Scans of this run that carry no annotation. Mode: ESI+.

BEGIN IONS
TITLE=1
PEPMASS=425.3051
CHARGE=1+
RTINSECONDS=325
81.0704 46
85.0653 37
93.0703 24
95.0859 47
107.0858 49
109.1015 45
119.0858 36
121.1014 44
123.1170 27
131.0857 23
133.1012 43
135.0805 100
135.1171 34
145.1012 47
147.1168 33
149.0960 23
149.1323 22
159.1169 39
161.1324 33
171.1167 24
173.1324 29
175.1483 27
185.1324 22
187.1118 24
187.1478 35
189.1272 25
203.1430 22
205.1218 33
END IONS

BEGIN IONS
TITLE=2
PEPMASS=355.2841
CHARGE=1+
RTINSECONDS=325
55.0550 59
57.0342 33
57.0706 13
67.0549 58
69.0705 100
71.0498 7
79.0548 18
81.0704 94
83.0861 66
91.0546 10
93.0703 30
95.0860 90
97.0653 10
97.1016 39
105.0703 11
107.0859 24
109.1015 48
111.1171 7
119.0857 14
121.1014 26
123.1170 16
133.1013 13
135.1169 15
137.1326 7
147.1169 11
149.1323 8
161.1323 7
337.2896 9
END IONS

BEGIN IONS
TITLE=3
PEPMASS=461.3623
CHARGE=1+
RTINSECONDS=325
81.0704 48
85.0653 85
95.0860 98
107.0859 60
109.1014 48
113.0968 30
119.0857 72
121.1014 100
123.1169 32
133.1013 75
135.1170 71
145.1011 44
147.1169 84
149.1325 59
159.1169 61
161.1324 73
163.1482 57
173.1327 66
175.1482 77
177.1638 31
187.1481 86
189.1636 48
199.1480 34
201.1639 67
213.1638 46
215.1799 33
219.1748 31
407.3315 49
END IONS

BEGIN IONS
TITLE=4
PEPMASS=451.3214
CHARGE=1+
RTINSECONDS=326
81.0705 25
95.0860 37
105.0702 20
107.0860 30
109.1016 25
119.0858 31
121.1015 35
133.1013 42
135.0806 100
137.0960 30
145.1012 49
147.1170 33
149.0963 36
157.1011 32
159.1169 75
161.0963 32
161.1326 34
165.0910 39
171.1169 27
173.1327 43
175.1120 76
175.1480 23
185.1325 29
187.1481 46
189.1278 19
199.1482 20
201.1637 22
203.1430 81
END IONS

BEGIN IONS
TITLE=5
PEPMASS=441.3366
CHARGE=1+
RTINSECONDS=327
81.0703 40
93.0701 35
95.0859 50
105.0700 20
107.0857 47
109.1013 38
119.0855 32
121.1012 100
123.1168 20
133.1012 50
135.1167 37
145.1011 30
147.1166 37
149.1326 26
157.1009 17
159.1167 41
161.1322 40
163.1477 22
171.1168 18
173.1323 45
175.1478 39
185.1324 24
187.1479 34
189.1635 33
199.1482 28
201.1639 34
215.1790 17
311.2359 24
END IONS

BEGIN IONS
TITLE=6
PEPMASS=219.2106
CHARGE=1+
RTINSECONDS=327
55.0549 14
57.0706 14
67.0548 35
69.0704 34
79.0547 35
81.0703 80
83.0860 22
91.0546 10
93.0702 77
95.0859 69
97.1016 11
107.0858 80
109.0650 12
109.1014 41
121.0648 24
121.1013 94
123.1169 25
131.0857 10
135.0806 22
135.1168 100
137.1324 23
145.1009 14
149.1324 68
159.1165 15
163.1480 43
177.1635 13
201.1636 11
219.2100 60
END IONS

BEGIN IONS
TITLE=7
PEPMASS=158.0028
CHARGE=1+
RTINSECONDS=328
55.9351 9
63.8945 3
74.9380 18
76.9335 10
78.9975 17
90.9480 2
92.9485 5
94.9439 3
97.0079 31
102.0917 6
106.9922 95
115.9642 47
116.9607 2
117.9596 31
125.0026 100
128.9508 11
130.0078 2
133.9746 8
135.9453 5
135.9700 5
146.9611 3
148.0180 2
158.0028 3
END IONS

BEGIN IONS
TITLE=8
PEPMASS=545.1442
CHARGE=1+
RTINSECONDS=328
414.0722 9
415.0793 6
426.0718 5
427.0805 30
428.0863 9
429.0995 21
430.1107 5
438.0729 4
439.0815 3
441.0979 17
442.1028 7
444.0830 15
445.0908 29
446.0963 5
453.0968 7
455.0757 7
456.0827 18
457.0897 4
459.1068 100
460.1113 23
470.0987 21
471.1068 44
472.0799 6
487.1016 65
488.1049 11
502.1250 10
503.1307 4
545.1440 9
END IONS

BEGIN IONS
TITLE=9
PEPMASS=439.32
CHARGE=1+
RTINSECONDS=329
69.0704 26
81.0704 57
93.0702 38
95.0860 100
107.0859 76
109.1015 77
119.0857 60
121.1014 84
123.1170 34
133.1013 60
135.0806 64
135.1168 59
145.1010 46
147.1166 53
149.0961 36
149.1328 41
159.1168 54
161.1324 61
173.1326 43
175.1123 25
175.1483 48
185.1326 32
187.1480 43
189.1635 37
199.1484 30
201.1639 36
203.1799 26
213.1637 26
END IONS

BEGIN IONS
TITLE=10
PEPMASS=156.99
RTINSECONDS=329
74.9381 31
78.9976 9
92.9485 10
97.0080 15
106.9923 47
115.9643 100
125.0027 48
133.9747 17
142.0778 2
END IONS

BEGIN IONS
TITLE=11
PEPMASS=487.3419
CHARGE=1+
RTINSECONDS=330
81.0704 46
83.0497 25
93.0703 32
95.0860 77
105.0700 29
107.0858 64
109.1014 72
119.0855 41
121.1014 45
133.1013 75
135.1167 46
145.1013 47
147.1167 50
149.1324 35
159.1167 51
161.0959 36
161.1323 37
171.1164 24
173.1324 33
175.1481 53
185.1325 39
187.1481 51
189.1277 24
199.1480 33
203.1431 77
213.1278 32
215.1430 27
231.1380 100
END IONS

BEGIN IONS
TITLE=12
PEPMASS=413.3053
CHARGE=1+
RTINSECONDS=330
81.0702 44
93.0700 35
95.0859 68
105.0702 33
107.0858 78
109.1015 52
119.0855 53
121.1014 81
133.1012 80
135.1170 76
145.1012 41
147.1171 56
149.1325 55
151.1115 31
159.1168 100
161.1325 42
173.1328 38
175.1481 36
177.1275 73
185.1320 46
187.1482 42
189.1638 42
199.1477 42
201.1637 32
217.1580 41
377.2855 41
395.2940 66
413.3075 50
END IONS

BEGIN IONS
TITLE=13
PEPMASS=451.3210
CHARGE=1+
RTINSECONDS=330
64.0133 42
95.0859 88
105.0701 50
107.0858 86
109.1013 68
119.0858 62
121.1014 77
133.1012 100
135.0806 61
135.1169 73
137.0960 62
145.1010 51
147.1167 68
149.0959 58
157.1012 47
159.1167 71
161.1323 74
171.1165 45
173.1325 66
175.1118 46
175.1479 65
185.1323 51
187.1481 56
189.1277 42
199.1483 45
201.1637 45
203.1429 77
217.1591 46
END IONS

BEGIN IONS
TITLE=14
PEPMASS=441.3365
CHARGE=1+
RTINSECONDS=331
81.0704 50
85.0653 93
93.0704 35
95.0860 100
105.0703 30
107.0859 81
109.1015 75
119.0857 63
121.1014 87
123.1170 40
131.0857 33
133.1013 77
135.1169 82
145.1012 43
147.1169 61
149.1325 67
157.1012 33
159.1169 63
161.1324 60
163.1483 32
171.1168 29
173.1325 61
175.1480 86
187.1481 58
189.1636 54
199.1483 49
201.1640 48
213.1639 44
END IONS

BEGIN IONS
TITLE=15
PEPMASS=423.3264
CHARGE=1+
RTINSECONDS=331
81.0704 46
85.0653 47
93.0703 41
95.0860 100
107.0859 81
109.1016 58
119.0858 60
121.1014 82
133.1013 74
135.1170 87
145.1012 63
147.1169 71
149.1325 66
159.1170 76
161.1326 70
171.1169 44
173.1326 64
175.1483 60
177.1276 55
185.1324 41
187.1483 54
189.1639 50
191.1431 80
199.1482 47
203.1431 92
217.1588 76
405.3153 63
423.3265 55
END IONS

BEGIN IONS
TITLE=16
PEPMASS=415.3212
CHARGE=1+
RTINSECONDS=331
69.0705 30
81.0704 92
93.0703 34
95.0860 92
105.0703 55
107.0859 79
109.1014 94
119.0858 71
121.1013 100
123.1171 48
133.1013 87
135.1169 64
145.1012 66
147.1168 82
149.1327 35
159.1169 66
161.1326 74
163.1480 42
173.1327 58
175.1482 63
177.1276 34
177.1635 47
187.1481 59
189.1637 36
199.1481 35
201.1639 77
203.1431 30
379.3001 39
END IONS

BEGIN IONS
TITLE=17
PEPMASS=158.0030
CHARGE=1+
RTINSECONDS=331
55.9351 8
74.9381 20
76.9335 11
78.9976 18
92.9485 6
94.9439 4
97.0080 32
102.0917 7
106.9923 95
115.9643 57
116.9607 3
117.9597 35
125.0027 100
128.9508 11
130.0080 2
133.9747 10
135.9454 5
135.9702 6
142.0776 3
146.9612 3
148.0186 2
158.0028 3
END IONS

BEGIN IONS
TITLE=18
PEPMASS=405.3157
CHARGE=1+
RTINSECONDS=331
81.0704 40
95.0860 47
107.0858 51
109.1016 40
119.0858 23
121.1013 41
123.1171 38
133.1013 28
135.1170 50
145.1012 75
147.1169 36
149.1324 41
159.1168 64
161.1324 37
163.1480 35
173.1324 32
175.1483 23
185.1326 24
199.1480 24
201.1637 25
213.1637 47
215.1793 39
239.1792 28
255.2104 31
267.1743 60
281.1898 29
307.2065 26
405.3148 100
END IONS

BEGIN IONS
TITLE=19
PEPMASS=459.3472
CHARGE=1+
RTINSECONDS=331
81.0703 44
85.0652 54
93.0704 36
95.0860 95
107.0859 80
109.1015 79
119.0856 68
121.1015 85
123.1170 40
133.1013 74
135.1168 89
145.1008 49
147.1170 71
149.1324 90
159.1170 53
161.1326 76
173.1324 55
175.1481 89
187.1481 100
189.1637 60
199.1481 37
201.1640 90
203.1432 66
203.1799 72
205.1585 84
393.3149 58
405.3159 42
459.3469 71
END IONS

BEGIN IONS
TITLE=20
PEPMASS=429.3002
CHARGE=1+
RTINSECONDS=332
81.0704 37
93.0703 36
95.0859 58
107.0858 60
109.1013 48
119.0856 44
121.1013 58
133.1012 100
135.0805 94
135.1169 45
137.0959 24
145.1011 35
147.1167 69
149.0960 34
149.1324 26
159.1168 44
161.0962 52
161.1326 37
173.1322 40
175.1117 46
175.1482 26
177.1272 32
187.1487 24
189.1271 32
203.1427 79
215.1433 38
217.1589 35
229.1588 39
END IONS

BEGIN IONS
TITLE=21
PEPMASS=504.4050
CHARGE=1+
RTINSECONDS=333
95.0860 51
107.0858 49
109.1015 61
119.0858 47
121.1015 54
133.1013 42
135.1170 67
145.1011 39
147.1171 44
149.1321 94
159.1169 40
161.1325 41
171.1171 18
173.1327 39
175.1482 34
177.1272 38
187.1478 58
189.1631 34
191.1431 64
199.1469 28
201.1637 45
213.1630 40
219.1744 46
229.1596 50
231.1749 31
405.3144 81
423.3257 84
459.3459 100
END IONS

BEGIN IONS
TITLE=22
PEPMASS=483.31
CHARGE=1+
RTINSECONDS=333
69.0705 44
81.0706 37
95.0859 57
97.0652 100
105.0702 30
107.0859 61
109.1014 49
119.0860 40
121.1013 61
133.1008 57
135.0807 28
135.1171 41
145.1012 35
147.1172 32
149.0964 48
149.1328 27
159.1170 47
161.1326 33
171.1168 27
173.1327 35
175.1125 32
179.0700 55
191.1432 38
199.1489 30
201.1278 29
215.1438 32
247.0973 18
389.2841 18
END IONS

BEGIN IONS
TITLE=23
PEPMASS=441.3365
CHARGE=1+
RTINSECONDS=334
69.0706 24
81.0704 59
85.0654 38
93.0703 27
95.0860 100
105.0703 29
107.0859 66
109.1016 86
119.0859 49
121.1014 87
123.1170 34
133.1013 57
135.1169 55
145.1015 29
147.1169 53
149.1323 41
159.1170 49
161.1326 49
163.1485 25
171.1171 24
173.1328 47
175.1483 49
185.1327 25
187.1481 44
189.1639 45
199.1480 22
201.1637 35
215.1800 22
END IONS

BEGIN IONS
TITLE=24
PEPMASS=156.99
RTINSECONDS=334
74.9381 30
78.9976 8
92.9486 9
97.0080 12
106.9923 40
115.9644 100
125.0027 45
133.9748 17
142.0779 3
END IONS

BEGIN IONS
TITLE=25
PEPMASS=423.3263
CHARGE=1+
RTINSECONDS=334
81.0704 57
95.0859 96
105.0704 45
107.0860 86
109.1015 73
119.0858 71
121.1015 82
133.1014 70
135.1171 100
145.1013 67
147.1169 75
149.1324 90
157.1014 37
159.1169 91
161.1327 70
163.1481 40
173.1326 74
175.1482 52
177.1275 49
185.1329 44
187.1486 69
191.1431 64
201.1641 76
213.1637 57
215.1802 37
229.1591 39
405.3135 43
423.3246 74
END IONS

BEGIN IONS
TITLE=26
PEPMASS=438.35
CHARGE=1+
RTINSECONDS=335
69.0705 31
81.0703 66
93.0702 38
95.0859 100
105.0702 42
107.0859 84
109.1014 67
119.0856 53
121.1014 78
123.1169 35
133.1012 72
135.0805 40
135.1167 63
145.1012 42
147.1168 65
149.0960 32
149.1324 41
159.1167 55
161.1324 55
163.1481 30
171.1166 29
173.1324 50
175.1481 52
187.1480 56
189.1638 38
199.1481 37
201.1636 39
213.1638 28
END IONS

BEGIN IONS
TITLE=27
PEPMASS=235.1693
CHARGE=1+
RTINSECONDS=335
57.0706 35
58.0740 1
95.0859 1
107.0857 1
123.0442 2
133.1013 1
161.1329 2
179.1067 45
180.1100 4
219.1374 1
235.1692 100
END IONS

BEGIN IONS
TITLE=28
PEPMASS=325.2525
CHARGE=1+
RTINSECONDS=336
63.9759 21
67.0548 24
81.0704 100
93.0704 29
95.0859 76
105.0702 32
107.0858 32
109.1014 28
119.0857 24
121.1014 27
131.0856 25
133.1013 30
135.1167 20
145.1012 22
147.1170 24
157.1011 24
159.1168 24
169.1013 25
171.1168 22
173.1326 29
185.1323 23
197.1327 22
199.1482 35
213.1638 32
223.1478 22
251.1798 21
307.2419 67
325.2527 66
END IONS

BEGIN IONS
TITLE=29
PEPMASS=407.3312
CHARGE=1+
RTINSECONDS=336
81.0704 72
93.0702 38
95.0859 100
107.0858 89
109.1015 58
119.0855 56
121.1013 66
131.0856 31
133.1012 54
135.1168 49
145.1011 64
147.1168 50
149.1325 46
159.1166 52
161.1324 53
163.1481 30
173.1324 48
175.1480 64
185.1327 32
187.1480 83
189.1637 32
199.1482 38
201.1637 66
213.1635 43
215.1796 45
295.2416 38
389.3221 39
407.3313 52
END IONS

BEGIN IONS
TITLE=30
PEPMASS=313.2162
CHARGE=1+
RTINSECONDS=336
64.0521 3
81.0704 10
93.0702 5
95.0859 8
105.0700 3
107.0858 4
109.1013 4
119.0858 6
121.1013 9
131.0856 5
133.1014 3
143.0856 2
145.1011 100
146.1046 7
147.1167 11
157.1010 4
159.1168 7
161.1323 2
171.1167 9
185.1324 4
187.1481 3
197.1325 3
211.1481 5
238.1713 5
253.1948 12
295.2419 12
298.1929 2
313.2163 31
END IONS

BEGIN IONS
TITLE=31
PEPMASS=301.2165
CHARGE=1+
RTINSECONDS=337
55.0548 2
69.0704 2
81.0703 2
83.0861 3
95.0861 2
104.0708 2
107.0859 2
109.1015 3
119.0856 2
121.1014 2
123.1171 5
133.1012 2
135.1165 1
147.1171 2
159.1171 2
163.0754 4
171.0804 2
173.1328 1
199.1118 2
205.1227 3
213.1277 4
241.1590 2
241.1951 1
255.2109 2
259.1695 12
260.1724 1
283.2063 1
301.2162 100
END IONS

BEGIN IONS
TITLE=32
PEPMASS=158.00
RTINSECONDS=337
55.9351 7
74.9381 24
76.9335 12
78.9976 18
92.9486 7
94.9440 4
97.0080 29
102.0917 8
106.9923 97
115.9644 58
116.9619 3
117.9597 39
125.0027 100
128.9509 9
130.0079 2
131.0860 2
133.9747 10
135.9455 5
135.9701 6
142.0779 3
146.9612 3
END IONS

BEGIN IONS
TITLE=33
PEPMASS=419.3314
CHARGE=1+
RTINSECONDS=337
81.0704 41
93.0704 28
95.0859 69
107.0859 53
109.1014 57
119.0857 36
121.1014 53
123.1171 24
133.1013 43
135.1169 41
145.1012 35
147.1168 33
149.1325 28
159.1169 36
161.1325 38
173.1325 35
175.1482 36
185.1327 32
187.1481 36
199.1480 33
201.1637 34
213.1637 32
225.1637 24
227.1793 24
253.1951 25
267.2107 36
401.3206 40
419.3310 100
END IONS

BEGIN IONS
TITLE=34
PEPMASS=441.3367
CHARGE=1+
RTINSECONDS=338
81.0705 58
93.0703 49
95.0860 100
99.0446 33
105.0702 38
107.0859 87
109.1016 82
119.0858 60
121.1015 94
123.1170 37
131.0854 31
133.1013 94
135.1171 67
145.1014 55
147.1171 62
149.1326 48
159.1170 57
161.1327 76
173.1327 62
175.1484 56
185.1326 41
187.1482 80
189.1641 45
199.1484 38
201.1640 69
203.1437 30
205.1587 39
217.1588 55
END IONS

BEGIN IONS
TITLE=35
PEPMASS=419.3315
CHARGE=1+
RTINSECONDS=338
81.0705 60
93.0704 39
95.0861 98
105.0704 34
107.0860 79
109.1016 74
119.0858 62
121.1015 73
123.1172 33
131.0858 32
133.1014 60
135.1170 56
145.1014 56
147.1170 48
149.1327 40
159.1170 50
161.1327 60
173.1328 37
175.1484 52
185.1328 43
187.1483 48
199.1485 46
201.1641 52
213.1640 36
227.1797 34
267.2109 66
401.3198 37
419.3312 100
END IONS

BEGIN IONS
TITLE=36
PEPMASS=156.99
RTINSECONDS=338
74.9382 31
78.9976 6
92.9486 9
97.0081 11
106.9924 36
115.9644 100
125.0028 39
133.9748 17
142.0778 3
END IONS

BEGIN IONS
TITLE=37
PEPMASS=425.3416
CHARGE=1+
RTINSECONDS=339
63.9887 46
81.0705 50
85.0653 67
93.0704 37
95.0860 100
105.0703 32
107.0859 82
109.1016 78
119.0857 53
121.1014 94
123.1170 41
133.1014 83
135.1170 75
145.1013 61
147.1168 66
149.1324 52
159.1170 67
161.1325 71
163.1485 33
173.1327 59
175.1483 57
187.1481 84
189.1640 42
199.1484 36
201.1640 62
203.1795 30
205.1590 31
215.1796 40
END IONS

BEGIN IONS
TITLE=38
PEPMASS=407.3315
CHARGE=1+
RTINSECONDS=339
81.0705 42
85.0654 77
95.0860 100
107.0859 94
109.1016 59
119.0859 56
121.1015 85
123.1171 35
133.1014 60
135.1170 49
145.1013 55
147.1170 49
149.1326 42
159.1170 73
161.1326 67
163.1482 30
171.1170 29
173.1327 56
175.1484 46
185.1327 27
187.1483 89
189.1641 42
199.1483 31
201.1640 83
213.1640 34
215.1798 49
389.3212 33
407.3318 56
END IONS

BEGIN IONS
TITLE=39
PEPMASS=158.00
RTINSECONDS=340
55.9352 8
57.0707 2
63.0029 2
74.9382 23
76.9336 13
78.9977 19
90.9483 2
92.9487 8
94.9441 4
97.0081 31
102.0919 8
106.9924 97
115.9645 58
116.9618 3
117.9599 39
125.0028 100
128.9511 12
130.0082 2
133.9748 10
135.9456 5
135.9702 6
142.0779 3
146.9616 4
148.0187 2
END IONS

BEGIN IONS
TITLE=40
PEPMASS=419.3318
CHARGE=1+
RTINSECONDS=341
64.0148 32
81.0705 42
93.0706 29
95.0862 67
107.0862 53
109.1017 47
119.0861 40
121.1017 61
133.1017 47
135.1172 56
145.1015 43
147.1172 36
149.1329 33
159.1173 43
161.1329 41
163.1486 28
173.1330 37
175.1485 39
185.1331 33
187.1488 29
199.1486 35
201.1641 36
213.1645 30
215.1799 28
227.1800 26
241.1955 28
267.2116 28
419.3323 100
END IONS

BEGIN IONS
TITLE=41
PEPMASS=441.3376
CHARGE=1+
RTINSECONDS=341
81.0704 53
85.0654 82
93.0702 31
95.0860 77
107.0859 74
109.1016 76
119.0860 55
121.1015 90
123.1171 51
133.1015 100
135.1171 65
137.0962 42
145.1013 68
147.1170 59
149.1327 53
159.1171 61
161.1328 58
163.1484 35
173.1327 65
175.1484 70
185.1325 31
187.1484 56
189.1638 34
191.1432 98
199.1483 36
201.1642 41
203.1434 46
311.2373 42
END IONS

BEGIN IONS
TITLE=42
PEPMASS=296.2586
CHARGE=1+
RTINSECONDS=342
55.0549 7
57.0706 100
67.0549 26
69.0706 14
71.0862 95
79.0547 12
81.0705 57
83.0860 14
93.0703 12
95.0859 28
97.0651 5
97.1015 8
105.0702 5
107.0859 10
109.1016 16
119.0857 6
121.1014 28
123.0807 12
123.1169 19
127.1118 8
135.1169 12
139.1117 8
141.1275 41
147.1174 5
169.1224 5
169.1587 12
183.1380 33
218.8687 8
END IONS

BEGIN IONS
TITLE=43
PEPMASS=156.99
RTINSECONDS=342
74.9381 30
78.9976 7
92.9486 9
97.0081 12
106.9923 35
115.9644 100
125.0027 38
133.9748 17
142.0779 2
END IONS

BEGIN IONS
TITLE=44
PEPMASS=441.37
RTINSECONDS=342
81.0704 53
85.0652 35
93.0704 31
95.0860 100
105.0701 27
107.0859 72
109.1015 86
119.0857 50
121.1013 88
123.1171 46
133.1013 62
135.1169 64
145.1012 40
147.1169 53
149.1324 53
159.1168 44
161.1324 51
163.1483 39
165.1277 29
173.1327 54
175.1482 53
185.1326 26
187.1481 44
189.1640 37
191.1430 41
199.1482 26
201.1638 41
203.1431 27
END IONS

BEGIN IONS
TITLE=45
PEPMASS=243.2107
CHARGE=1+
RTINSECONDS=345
67.0549 9
69.0705 6
81.0704 27
93.0703 14
95.0859 36
105.0702 14
107.0858 21
109.1014 19
116.9722 6
119.0857 30
121.1013 28
123.1169 8
131.0858 7
133.1013 34
135.1168 25
145.1011 16
147.1168 27
149.1324 17
159.1167 25
161.1325 19
173.1324 31
175.1477 5
187.1481 34
201.1637 13
210.8840 8
233.8994 6
238.8794 5
243.2107 100
END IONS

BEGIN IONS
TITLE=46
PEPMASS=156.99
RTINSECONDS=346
74.9381 30
78.9976 6
92.9485 9
97.0080 10
106.9923 32
115.9643 100
116.9731 2
125.0027 33
133.9747 16
END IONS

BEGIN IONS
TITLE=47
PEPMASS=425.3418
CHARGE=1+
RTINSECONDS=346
69.0705 30
81.0704 74
93.0703 45
95.0859 100
105.0702 30
107.0859 87
109.1015 78
119.0858 55
121.1014 94
123.1172 39
133.1013 61
135.0807 29
135.1170 66
145.1011 54
147.1169 56
149.0962 29
149.1324 49
159.1169 51
161.1325 52
163.1484 29
173.1326 50
175.1481 45
187.1483 53
189.1638 42
199.1480 32
201.1637 47
203.1433 29
203.1791 37
END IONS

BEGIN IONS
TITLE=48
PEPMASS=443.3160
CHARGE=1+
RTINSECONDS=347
81.0704 100
93.0704 19
95.0860 63
105.0702 17
107.0858 38
109.1015 29
119.0857 24
121.1014 44
131.0856 20
133.1013 38
135.1170 33
145.1012 21
147.1170 31
149.1324 25
159.1170 22
161.1326 32
163.1485 20
173.1326 36
175.1484 31
185.1328 19
187.1482 32
201.1640 17
255.2107 41
257.2265 18
267.2109 41
283.2055 36
285.2211 34
331.2269 32
END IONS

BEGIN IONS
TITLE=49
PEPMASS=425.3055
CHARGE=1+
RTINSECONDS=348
81.0704 87
95.0860 83
105.0702 38
107.0858 73
109.1015 59
119.0857 61
121.1014 78
131.0856 37
133.1012 74
135.1168 66
137.0962 100
145.1012 54
147.1169 62
149.0961 100
149.1326 61
159.1169 67
161.1324 70
163.1481 61
173.1327 57
175.1481 69
177.1274 37
185.1323 60
187.1485 41
189.1637 47
199.1483 48
201.1635 38
203.1430 81
217.1586 57
END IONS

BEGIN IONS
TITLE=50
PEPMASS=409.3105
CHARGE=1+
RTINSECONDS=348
81.0704 30
93.0704 23
95.0859 68
105.0702 20
107.0859 50
109.1014 37
119.0858 44
121.1014 53
123.1171 18
133.1013 49
135.1169 33
145.1013 40
147.1168 48
149.1326 32
159.1168 56
161.1325 72
163.1482 23
173.1326 40
175.1481 46
177.1635 26
187.1482 48
189.1275 44
189.1636 47
201.1637 100
203.1430 19
203.1795 57
205.1587 37
215.1794 39
END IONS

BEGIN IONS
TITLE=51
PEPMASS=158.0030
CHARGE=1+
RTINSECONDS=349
55.9352 8
57.0707 2
63.9845 4
74.9382 27
76.9336 15
78.9976 20
92.9486 8
94.9439 4
97.0081 32
102.0918 10
106.9923 98
115.9644 73
116.9609 4
117.9598 48
125.0028 100
128.9509 10
130.0082 2
131.0858 2
133.9749 11
135.9455 5
135.9701 8
142.0781 2
146.9615 3
148.0186 2
END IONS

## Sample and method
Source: Euphorbiaceae
Instrument: Q-Exactive Plus
Preparation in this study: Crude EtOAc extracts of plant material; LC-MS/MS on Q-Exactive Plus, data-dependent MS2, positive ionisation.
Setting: New Caledonia
Extract: ethyl acetate
Method: Q-Exactive Plus, ddMS2, positive mode
Material: plant crude extract
Title: New Caledonian Euphorbiaceae part2
